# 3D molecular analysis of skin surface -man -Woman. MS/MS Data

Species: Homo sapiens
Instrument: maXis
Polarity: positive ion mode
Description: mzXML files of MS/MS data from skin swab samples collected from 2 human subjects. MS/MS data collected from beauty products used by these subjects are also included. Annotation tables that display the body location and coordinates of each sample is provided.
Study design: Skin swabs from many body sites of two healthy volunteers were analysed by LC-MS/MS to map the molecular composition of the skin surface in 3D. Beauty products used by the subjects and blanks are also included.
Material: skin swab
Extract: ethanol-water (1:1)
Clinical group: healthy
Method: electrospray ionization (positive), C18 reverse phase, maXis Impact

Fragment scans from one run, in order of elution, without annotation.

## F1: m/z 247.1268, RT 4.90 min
135.0497	80
147.0759	98
189.0898	100
201.1206	85
203.0672	31
204.8523	78
206.0790	84
220.0985	95
223.0969	93
223.8824	78
240.8454	55
245.1081	67

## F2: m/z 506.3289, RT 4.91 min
123.0771	69
125.0568	89
136.0800	63
161.0955	76
221.0711	60
247.1378	66
248.1306	74
250.1192	63
261.1192	74
263.1655	71
263.8343	70
268.1939	84
284.2655	60
293.1735	64
311.1655	64
319.1614	80
319.1898	61
345.1577	61
482.1312	66
483.6533	63
489.7038	94
503.2730	100

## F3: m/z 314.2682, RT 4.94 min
143.0319	31
149.0610	100
150.0670	49
151.1074	32
164.9887	28
197.1154	41
225.0451	34
231.1773	42
236.9322	41
241.0769	39
247.1375	40
249.1817	43
252.0111	27
261.1447	41
276.1990	30
278.2570	35
279.1940	38
281.1763	32
283.1020	20
295.1835	21
296.0664	48
311.6990	41

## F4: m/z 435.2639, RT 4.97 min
152.0731	19
155.0326	20
167.1073	20
237.1408	19
243.1737	18
251.1999	20
267.0965	21
270.9584	21
272.1490	24
307.1968	18
331.1841	19
352.1853	18
357.1104	21
368.2310	21
401.2152	18
410.0862	20
419.2458	18
425.2537	24
433.0091	19
433.1665	30
433.2197	100
433.2607	51

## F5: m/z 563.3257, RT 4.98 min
133.9730	27
137.0685	27
163.0439	35
252.0998	37
267.0867	29
305.0829	27
307.1479	29
315.1913	27
345.9308	29
359.3669	32
465.2484	40
467.3050	27
469.2216	34
503.3052	27
513.1630	33
543.2543	29
546.8136	28
547.3635	27
561.2808	63
561.3289	49
561.3372	44
561.3563	100

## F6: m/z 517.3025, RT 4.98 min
179.0722	29
187.0726	35
250.1285	30
253.9994	32
256.8400	28
259.1481	32
261.1095	30
266.1832	35
277.0997	32
331.1660	30
389.2147	31
401.1514	32
403.2190	31
456.9296	31
459.2683	34
477.3271	30
479.3208	34
483.1412	35
501.2488	34
514.3540	32
515.2632	72
517.3098	100

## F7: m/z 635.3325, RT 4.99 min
153.0490	77
155.1095	69
177.0564	79
201.1403	84
214.1131	74
237.8831	70
270.1956	77
291.1523	77
296.1626	80
355.2136	84
376.9982	95
479.2249	70
487.1393	75
487.3194	88
495.1848	72
527.1117	80
560.3045	72
571.3116	82
589.2811	87
633.2924	72
633.3459	100
633.5369	74

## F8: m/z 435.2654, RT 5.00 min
149.1345	19
155.0968	24
191.1049	22
193.0511	28
211.0975	19
217.1464	22
231.1590	21
233.0754	21
241.2281	21
242.2183	20
249.1407	20
277.2417	21
315.2332	19
322.2046	35
331.2270	21
415.2365	19
415.2770	20
418.7276	23
426.2632	22
427.1184	24
433.2527	100
435.2660	89

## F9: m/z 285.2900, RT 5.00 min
109.1033	24
121.1020	27
129.0568	27
173.1320	27
182.8039	32
185.1174	25
207.2116	24
209.0407	23
233.0663	32
238.0669	27
240.2315	30
258.0690	30
262.1521	21
263.0520	27
263.1327	30
265.1706	22
266.2510	23
267.1676	30
275.0588	26
275.1545	25
283.1921	27
285.2873	100

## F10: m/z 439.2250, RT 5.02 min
119.0891	19
120.0881	21
125.0679	17
147.0760	18
171.1139	21
175.1100	18
189.1282	18
199.1412	19
243.0311	18
289.1387	16
305.1248	22
311.1250	16
326.1364	22
345.1837	19
350.1007	18
353.1424	20
375.2807	16
381.6773	18
403.2632	18
421.2167	31
437.2550	44
439.2275	100

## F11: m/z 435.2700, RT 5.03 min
135.0442	19
203.0304	19
224.0880	20
227.1313	16
231.0627	18
245.1581	16
249.1507	19
262.1591	18
267.1584	21
271.2043	16
276.0969	17
326.1795	18
328.7475	17
333.2107	19
364.1217	23
375.2460	17
385.1380	17
397.2386	17
417.3084	16
433.2142	17
433.2554	55
435.2640	100

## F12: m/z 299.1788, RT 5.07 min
74.9258	18
126.9694	15
141.0893	13
151.0392	13
189.1009	20
211.0981	13
225.0605	12
234.9028	22
240.2368	15
241.0928	13
245.1177	18
257.2466	19
258.2649	9
266.1576	11
281.1735	12
290.0736	18
296.8998	8
297.1433	20
297.2459	13
299.1804	100

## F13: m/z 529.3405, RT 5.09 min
81.9718	93
125.0546	78
143.1083	69
157.0915	100
159.0759	81
179.0430	78
221.1067	67
227.1253	64
247.2223	64
261.1015	69
313.1700	64
345.2317	97
355.1688	67
371.2201	74
382.1168	97
413.1958	79
431.7098	79
445.2587	71
483.2727	81
486.3140	76
492.3104	72
527.3056	66

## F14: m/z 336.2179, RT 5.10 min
167.1099	51
198.0137	75
211.9142	43
231.9985	44
247.0909	59
260.7271	57
266.1152	46
279.2044	48
288.8781	44
291.1015	69
294.1317	59
297.1500	60
314.3864	64
317.2005	48
318.2767	52
319.1472	49
327.1544	72
334.1478	49
334.1749	42
334.2158	53
334.3069	100
336.2202	93

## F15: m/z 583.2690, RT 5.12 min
117.0368	18
197.0794	18
268.1744	21
323.1993	25
374.2212	22
392.2601	18
408.2426	18
409.2727	20
425.2578	21
427.1606	18
445.2840	20
450.1101	24
464.7317	28
477.2753	22
485.2762	18
517.3695	22
545.2792	24
580.3125	59
581.2877	31
581.3643	50
581.7300	25
583.2703	100

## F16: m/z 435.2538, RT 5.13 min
101.0123	28
171.0306	36
189.0926	30
227.1224	28
241.1761	35
245.0740	30
245.1354	36
268.1386	34
275.1585	35
292.1416	32
293.1494	35
314.8771	30
325.1164	33
370.6950	35
375.1766	32
388.2143	28
404.1910	33
414.2505	33
417.2596	35
428.7458	33
433.2527	100
433.7510	41

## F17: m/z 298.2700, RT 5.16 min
106.0814	17
126.1142	16
135.1091	13
149.9894	25
233.2134	18
238.2521	14
239.1131	20
240.2316	16
244.1809	13
248.2403	15
250.2498	34
252.2710	16
263.2467	19
278.2113	17
278.2445	27
279.2015	21
280.1935	19
280.2650	100
281.0470	16
281.2637	27
284.8771	21
296.1803	16

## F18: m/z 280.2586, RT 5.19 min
94.0648	39
96.0948	39
107.0779	66
123.1148	44
125.0993	50
146.9193	42
147.1341	47
180.0994	48
181.1319	47
204.0785	56
212.1754	42
238.1906	43
248.2425	42
250.0472	41
260.2295	40
263.1627	36
265.1489	38
267.1620	36
271.1424	76
278.1577	46
278.1866	92
278.2521	100

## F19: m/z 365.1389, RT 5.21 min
97.0788	4
140.1125	6
233.8549	5
234.1167	6
243.1030	5
246.1506	8
258.1373	8
267.1297	6
269.1308	8
279.1551	5
283.0158	5
307.1624	9
319.1870	7
326.0077	8
328.1927	5
330.1643	7
331.2307	5
349.6546	8
350.3323	3
363.1804	8
363.2092	10
365.1374	100

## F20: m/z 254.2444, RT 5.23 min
91.0490	16
113.0598	18
123.1147	16
127.1085	22
131.9741	19
149.0595	16
149.0911	21
163.1534	13
179.0937	19
207.1349	17
219.1725	11
224.0732	19
224.2315	18
227.0775	14
232.9940	14
236.2316	11
237.2299	19
239.1097	11
252.1885	6
254.2478	100

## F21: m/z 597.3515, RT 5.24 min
86.8909	41
121.0651	30
125.0969	38
135.0812	30
161.0931	30
200.0467	39
263.0863	32
268.1550	34
274.1921	30
341.2017	32
359.1938	34
383.2539	32
393.2345	40
449.1902	30
459.2091	34
488.3793	33
525.2678	30
535.1992	39
579.2894	30
595.2949	37
595.3593	39
597.3584	100

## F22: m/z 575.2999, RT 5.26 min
115.0575	26
125.0978	29
153.0869	28
192.1451	31
213.1111	48
227.1277	61
228.1579	28
288.1980	28
293.1965	31
294.1652	29
369.1872	39
379.2153	28
387.2004	99
397.2293	39
401.2139	55
415.2203	36
521.2912	35
539.2852	100
540.2905	41
558.3001	52
559.2975	28
573.3091	38

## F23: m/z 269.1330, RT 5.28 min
109.1035	18
147.0782	18
158.9603	15
159.0180	28
165.0833	6
216.0570	12
217.1946	17
223.1235	19
235.2106	20
251.1683	16
252.1723	18
254.2509	26
267.1530	74
269.1329	100

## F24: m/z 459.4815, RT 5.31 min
137.0570	13
137.8644	12
163.1229	12
193.1235	12
202.0052	11
230.2509	100
231.2171	12
231.2479	18
239.1344	14
261.1065	12
271.2405	12
291.0541	11
329.1953	12
348.6983	11
349.1556	13
358.1534	14
388.1399	11
394.7278	12
420.0127	11
439.3194	11
457.2804	16
459.4843	37

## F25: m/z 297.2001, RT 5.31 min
104.9181	26
133.1038	29
139.1128	32
161.0148	27
165.1015	23
181.0889	33
213.1533	30
226.9665	38
234.2352	33
237.0920	27
253.2580	37
257.2519	24
258.2712	35
262.1915	26
269.1140	26
275.1388	28
276.1533	38
281.2135	38
281.2603	38
295.1949	36
295.2320	25
297.2003	100

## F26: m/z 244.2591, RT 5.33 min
135.0502	18
149.1346	17
151.1099	12
180.9601	13
183.0976	15
186.9119	8
207.1488	15
226.2501	15
242.2744	12
244.2613	100

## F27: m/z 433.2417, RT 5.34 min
131.0860	35
142.1668	26
143.1058	36
199.1494	30
227.2181	26
241.1480	39
247.0687	28
249.1850	28
287.1147	28
319.1879	30
320.1931	33
344.2003	35
349.0769	36
354.1900	28
369.2169	33
375.2687	39
383.2494	27
400.2030	30
409.2239	32
415.2166	32
417.0112	26
431.2542	100

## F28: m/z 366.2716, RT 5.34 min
107.0818	44
110.0735	100
133.1013	54
152.0828	46
184.1170	61
203.1833	47
242.0947	57
252.2197	70
269.1071	57
277.2129	69
289.2196	56
300.1348	60
311.0915	73
322.0263	79
328.2025	56
331.0753	43
336.1867	51
339.9009	64
341.2306	83
347.1756	59
348.1924	54
363.1838	43

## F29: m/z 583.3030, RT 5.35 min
125.0922	11
143.1081	15
155.1019	11
180.0481	17
187.1486	11
227.1220	11
253.1276	15
267.1515	14
273.1445	12
283.0885	12
293.2103	14
294.1790	12
306.9419	12
321.2159	12
349.2479	11
397.2128	13
398.2184	11
496.2523	11
564.3629	15
581.2635	13
581.3425	14
583.3031	100

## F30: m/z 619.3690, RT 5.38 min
135.1158	33
138.9672	29
155.1021	34
167.1099	35
201.8438	31
246.1406	40
251.1369	33
288.1241	33
319.1756	31
365.2238	34
368.2120	38
378.1972	38
392.1889	31
397.3059	31
401.2312	31
411.2560	36
529.3029	29
530.1687	31
559.2733	30
581.3164	32
617.2366	31
617.3636	100
